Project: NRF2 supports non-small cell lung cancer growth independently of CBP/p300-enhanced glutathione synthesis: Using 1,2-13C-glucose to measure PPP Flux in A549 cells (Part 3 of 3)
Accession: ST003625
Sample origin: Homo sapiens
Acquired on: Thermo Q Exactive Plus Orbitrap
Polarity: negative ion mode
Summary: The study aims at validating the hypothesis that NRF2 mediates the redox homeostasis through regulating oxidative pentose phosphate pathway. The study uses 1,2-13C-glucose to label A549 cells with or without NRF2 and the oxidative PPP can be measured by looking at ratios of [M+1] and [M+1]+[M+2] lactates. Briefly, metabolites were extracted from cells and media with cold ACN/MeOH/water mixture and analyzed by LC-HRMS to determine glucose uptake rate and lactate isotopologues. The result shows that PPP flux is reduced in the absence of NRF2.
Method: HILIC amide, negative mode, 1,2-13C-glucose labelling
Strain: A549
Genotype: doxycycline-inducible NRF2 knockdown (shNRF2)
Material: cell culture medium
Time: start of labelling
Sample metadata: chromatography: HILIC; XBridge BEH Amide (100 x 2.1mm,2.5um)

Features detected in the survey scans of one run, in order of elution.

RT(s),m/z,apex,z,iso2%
53,273.017,9.6e4,-,-
53,162.982,8.0e4,-,-
53,100.932,3.9e5,-,-
53,91.021,2.9e5,-,-
53,602.537,9.4e4,-,-
53,250.145,3.0e5,-,-
53,146.986,7.9e4,-,-
53,213.015,7.1e4,-,-
54,471.943,2.9e5,-,-
54,281.983,1.3e5,-,-
54,171.831,1.2e5,-,-
54,604.852,7.3e4,-,-
54,377.282,1.4e5,-,-
54,431.140,1.1e5,-,-
54,77.258,1.0e5,-,-
54,281.143,9.7e4,-,-
54,137.966,1.4e5,-,-
54,128.009,1.0e5,-,-
54,348.870,9.4e4,-,-
54,545.458,8.9e4,-,-
54,562.874,8.9e4,-,-
54,413.854,8.4e4,-,-
54,699.132,8.3e4,-,-
54,266.078,7.2e4,-,-
54,564.345,9.2e5,1,9
54,529.463,9.0e5,1,11
54,681.297,4.8e5,1,-
54,519.406,3.8e5,1,-
54,257.939,3.1e5,-,-
54,376.286,3.0e5,-,-
54,192.883,3.0e5,-,-
54,161.913,2.5e5,-,-
54,479.374,2.3e5,-,-
54,533.421,2.0e5,1,-
54,280.945,1.9e5,-,-
54,489.395,1.9e5,-,-
54,605.479,1.5e5,-,-
54,110.035,1.4e5,-,-
54,241.011,1.0e5,-,-
54,595.102,9.5e4,-,-
54,155.873,9.0e4,-,-
54,248.948,9.0e4,-,-
54,199.849,8.7e4,-,-
54,360.193,8.3e4,-,-
54,417.338,7.9e4,-,-
54,637.469,7.6e4,-,-
54,178.880,7.6e4,-,-
54,655.123,7.5e4,-,-
54,249.002,7.5e4,-,-
55,595.542,2.4e5,-,-
55,678.297,2.1e5,-,-
55,349.251,2.0e5,-,-
55,148.906,1.5e5,-,-
55,508.282,1.0e5,-,-
55,698.287,2.4e5,1,-
55,169.833,2.3e5,-,-
55,516.406,1.6e5,-,-
55,253.075,1.5e5,-,-
55,359.296,5.2e5,1,-
55,146.907,3.5e5,-,-
55,190.883,3.4e5,-,-
55,467.214,1.4e5,-,-
55,367.358,1.4e5,-,-
55,144.991,1.3e5,-,-
55,447.135,1.3e5,-,-
55,445.085,1.2e5,-,-
55,655.159,1.2e5,-,-
55,346.177,1.2e5,-,-
55,92.995,1.1e5,-,-
55,480.378,1.1e5,-,-
55,671.268,8.8e4,-,-
55,479.354,8.6e4,-,-
55,698.321,7.7e4,-,-
55,249.153,7.1e4,-,-
55,386.819,1.8e5,-,-
55,363.185,1.6e5,-,-
55,423.312,1.3e5,-,-
55,200.999,1.3e5,-,-
55,353.343,1.1e5,-,-
55,268.094,8.5e4,-,-
55,361.312,7.5e4,-,-
56,339.327,7.7e5,1,-
56,249.100,5.2e5,-,-
56,388.816,2.5e5,-,-
56,213.963,2.3e5,-,-
56,513.220,1.9e5,-,-
56,352.858,1.8e5,-,-
56,390.813,1.7e5,-,-
56,325.311,1.7e5,-,-
56,511.277,1.4e5,-,-
56,259.936,1.4e5,-,-
56,61.986,1.0e5,-,-
56,596.546,9.4e4,-,-
56,471.173,9.3e4,-,-
56,166.040,1.1e6,1,-
56,351.185,4.2e5,1,-
56,527.235,3.7e5,1,-
56,521.083,3.4e5,-,-
56,173.117,1.5e5,-,-
56,226.061,1.5e5,-,-
56,264.161,1.2e5,-,-
56,356.852,1.2e5,-,-
56,655.422,1.1e5,-,-
56,321.220,1.0e5,-,-
56,375.291,7.9e4,-,-
56,311.296,1.1e6,1,-
56,388.156,8.9e5,1,-
56,235.064,2.6e5,-,-
56,309.280,1.6e5,-,-
56,581.049,1.4e5,1,-
56,523.080,1.2e5,-,-
56,337.312,1.1e5,-,-
56,197.963,1.1e5,-,-
56,428.874,9.7e4,-,-
56,185.081,8.2e4,-,-
57,242.176,1.4e6,1,-
57,157.122,1.3e6,-,-
57,239.129,5.8e5,1,-
57,297.280,4.4e5,1,-
57,343.170,3.6e5,1,-
57,369.301,2.9e5,-,-
57,354.855,1.7e5,-,-
57,86.023,1.5e5,-,-
57,295.085,8.6e4,-,-
57,430.870,8.6e4,-,-
57,149.009,6.8e5,-,-
57,233.155,6.6e5,1,-
57,277.166,3.4e5,-,-
57,92.020,3.4e5,-,-
57,74.989,3.2e5,-,-
57,431.033,2.7e5,-,-
57,433.066,2.3e5,-,-
57,337.187,2.1e5,-,-
57,403.289,1.9e5,-,-
57,343.286,1.8e5,-,-
57,522.083,1.8e5,-,-
57,399.323,1.7e5,-,-
57,317.072,1.7e5,-,-
57,127.050,1.5e5,-,-
57,221.154,1.3e5,-,-
57,387.098,1.2e5,-,-
57,473.385,9.6e4,-,-
57,286.990,9.5e4,-,-
57,348.954,8.3e4,-,-
57,117.055,8.2e4,-,-
57,359.030,8.1e4,-,-
57,114.018,8.0e4,-,-
57,346.260,7.2e4,-,-
57,68.994,8.4e5,-,-
57,365.267,8.3e5,1,-
57,389.077,7.4e5,1,20
57,417.322,3.9e5,1,-
57,261.813,3.5e5,-,-
57,381.195,2.5e5,-,-
57,351.252,2.2e5,-,-
57,326.270,2.1e5,-,-
57,156.004,1.7e5,-,-
57,195.138,1.7e5,-,-
57,275.165,1.6e5,-,-
57,295.264,1.5e5,-,-
57,376.043,1.4e5,-,-
57,419.051,1.4e5,-,-
57,449.044,1.3e5,-,-
57,538.412,1.0e5,-,-
57,327.233,1.0e5,-,-
57,329.037,9.9e4,-,-
57,132.899,8.8e4,-,-
57,126.904,1.0e6,-,-
57,658.517,5.9e5,1,-
57,186.113,5.4e5,-,-
57,93.000,5.3e5,-,-
57,167.019,4.6e5,-,-
57,316.075,4.3e5,-,-
57,70.816,2.8e5,-,-
57,323.172,1.6e5,-,-
57,509.028,1.5e5,-,-
57,158.126,1.4e5,-,-
57,226.007,1.2e5,-,-
57,136.862,1.1e5,-,-
57,433.029,8.8e4,-,-
57,243.036,7.4e4,-,-
58,225.007,8.4e5,-,-
58,329.270,6.6e5,1,-
58,417.251,4.1e5,-,-
58,315.254,3.6e5,-,-
58,539.505,3.4e5,-,-
58,259.813,3.2e5,-,-
58,149.994,2.6e5,-,-
58,567.536,2.1e5,-,-
58,482.783,2.0e5,-,-
58,134.046,2.0e5,-,-
58,508.031,1.8e5,-,-
58,421.299,1.7e5,-,-
58,381.241,1.7e5,-,-
58,359.084,1.7e5,-,-
58,390.240,1.5e5,-,-
58,484.783,1.5e5,-,-
58,360.048,1.4e5,-,-
58,212.129,1.4e5,-,-
58,439.265,1.3e5,-,-
